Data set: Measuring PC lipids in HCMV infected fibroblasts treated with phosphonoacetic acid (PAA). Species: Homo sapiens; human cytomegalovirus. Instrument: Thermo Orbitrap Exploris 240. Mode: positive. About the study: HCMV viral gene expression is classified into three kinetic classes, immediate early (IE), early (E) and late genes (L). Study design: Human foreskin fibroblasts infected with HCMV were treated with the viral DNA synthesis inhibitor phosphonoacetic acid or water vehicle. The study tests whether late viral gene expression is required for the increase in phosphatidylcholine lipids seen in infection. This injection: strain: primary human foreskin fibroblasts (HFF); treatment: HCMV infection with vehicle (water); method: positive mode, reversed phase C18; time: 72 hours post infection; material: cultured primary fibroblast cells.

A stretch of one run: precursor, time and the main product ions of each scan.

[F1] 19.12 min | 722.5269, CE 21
208.0958 2
218.1534 3
312.7856 3
434.8152 2
461.3698 3
495.2666 8
551.3282 25
607.3905 30
663.4525 27
722.5267 100

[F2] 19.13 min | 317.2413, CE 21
102.1277 100
182.1792 8
195.9733 7

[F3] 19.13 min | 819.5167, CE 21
89.0484 60
156.1749 100
398.7854 63
427.8441 68
459.8289 63
584.2769 68
817.0948 73

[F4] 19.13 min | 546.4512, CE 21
80.0952 34
89.0596 31
99.9773 40
156.1384 100
218.1270 35
318.9331 48
347.9178 42
386.8654 35
411.9234 33
416.3513 33

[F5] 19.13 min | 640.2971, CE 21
102.1278 100
167.1594 16
202.0899 27
209.0469 17
565.2407 15
625.1222 14

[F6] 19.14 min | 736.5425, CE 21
80.9676 2
92.1283 3
102.9747 3
173.9375 3
285.0226 3
356.8097 3
495.2668 5
551.3272 9
607.3917 14
622.9032 3
663.4523 12
736.5422 100

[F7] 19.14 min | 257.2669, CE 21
107.1220 1
114.9236 1
128.9932 1
130.9821 1
132.1040 1
171.1602 1
195.0129 2
196.0049 1
257.2669 100

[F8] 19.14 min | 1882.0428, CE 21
161.6502 74
191.3670 70
228.8273 81
251.6015 86
316.8950 82
451.7846 77
507.7100 100
553.6218 75
622.3414 83
883.9723 97
1005.4496 83
1768.0819 90

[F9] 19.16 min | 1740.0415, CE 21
150.7618 93
194.8390 90
330.4833 92
1001.0577 95
1039.0942 94
1471.2245 97
1664.0076 100

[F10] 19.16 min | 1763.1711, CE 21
183.3437 71
213.0241 79
218.8135 79
242.3257 74
242.8855 74
252.4159 74
334.3549 89
340.6984 77
396.3072 100
450.3651 85
583.4515 74
634.9084 78
667.5295 84
815.0429 74
1150.2372 72
1225.1443 81
1381.3339 75
1395.2681 80
1499.9071 76
1552.8759 79

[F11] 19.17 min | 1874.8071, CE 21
167.8481 49
177.5057 52
202.0899 100
204.3288 52
234.5969 53
236.6187 47
240.7653 46
554.5167 61
734.4698 57
1002.5261 62
1655.2135 70

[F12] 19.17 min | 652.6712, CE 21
88.1120 100
90.0820 8
184.1723 7
511.3320 8
515.3726 7
553.7153 9
652.6765 41

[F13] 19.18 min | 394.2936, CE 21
59.0841 35
71.0856 54
88.9282 31
108.8774 36
114.9221 28
132.1333 29
149.0233 41
150.0265 42
195.1236 29
209.1173 100
244.1725 29
323.9766 31
339.8428 34
381.0683 29

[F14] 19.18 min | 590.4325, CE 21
67.0563 15
72.8918 15
95.1113 13
100.9388 14
102.1277 100
136.9336 13
257.9479 18
263.1483 13
325.6537 16
329.2208 14
379.0712 14
590.4301 28

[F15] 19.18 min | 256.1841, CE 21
125.1072 1
194.0093 4
256.1840 100

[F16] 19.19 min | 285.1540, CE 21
51.0560 8
116.9662 25
126.9212 8
144.1511 10
159.0130 51
201.0598 43
241.0911 20
243.1069 57
285.1537 100

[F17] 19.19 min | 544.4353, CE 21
88.1121 84
88.8619 76
129.9468 68
224.0188 100
227.0828 77
235.7685 70
338.6605 66
371.9699 67
381.0591 66
455.3629 67

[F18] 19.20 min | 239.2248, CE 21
89.0597 10
102.1277 100
210.7718 6
230.1788 7

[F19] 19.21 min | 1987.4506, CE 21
173.0511 72
184.9104 100
200.7669 73
220.5749 91
489.6429 83
1705.7820 81

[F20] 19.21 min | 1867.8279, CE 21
171.0418 74
228.9046 67
251.4499 87
268.8897 65
1298.4967 100
1495.1295 83

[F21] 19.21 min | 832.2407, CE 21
99.0801 6
118.9259 6
194.2000 8
212.8723 7
239.0939 8
244.8653 6
281.0500 7
299.0617 17
318.0818 6
341.0190 6
355.0698 57
359.0298 8
402.1485 6
415.0366 10
576.4936 6
619.1873 6
625.1309 7
832.2399 100

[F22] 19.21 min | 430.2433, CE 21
50.9556 7
57.9344 8
60.0809 19
64.9776 9
158.9640 100
185.8874 8
299.3581 9
311.2968 9
333.9120 9
430.2429 72

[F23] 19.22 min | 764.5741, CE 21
102.1276 100
607.3893 1
663.4548 1
764.5740 35

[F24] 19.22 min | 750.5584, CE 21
88.1120 100
663.4526 2
750.5580 56

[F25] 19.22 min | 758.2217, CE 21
96.1131 2
134.0930 3
141.9731 3
149.0447 8
167.0554 6
203.0858 13
221.0841 8
225.0430 5
225.8522 2
239.0946 7
281.0512 10
287.0011 3
299.0619 29
341.0184 7
351.2855 3
355.0696 11
359.0282 12
415.0371 13
429.0883 12
462.8448 2
503.1071 8
758.2211 100

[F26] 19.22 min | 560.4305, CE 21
61.8905 38
82.9202 39
155.0614 38
162.8631 44
170.1540 100
243.7276 41
265.7046 43
396.1420 46

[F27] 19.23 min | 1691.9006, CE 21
193.2631 76
200.8156 81
214.0591 84
245.8269 100
1109.1309 83
1635.5857 88

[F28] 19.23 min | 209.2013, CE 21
149.0232 4
167.0335 1
209.2010 100

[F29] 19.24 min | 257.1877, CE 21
74.9680 1
102.8584 1
157.8059 1
163.7981 1
195.0124 3
218.8219 1
222.8259 1
257.1874 100

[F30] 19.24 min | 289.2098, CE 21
88.1120 100
137.9928 11
184.1044 9
191.9357 9
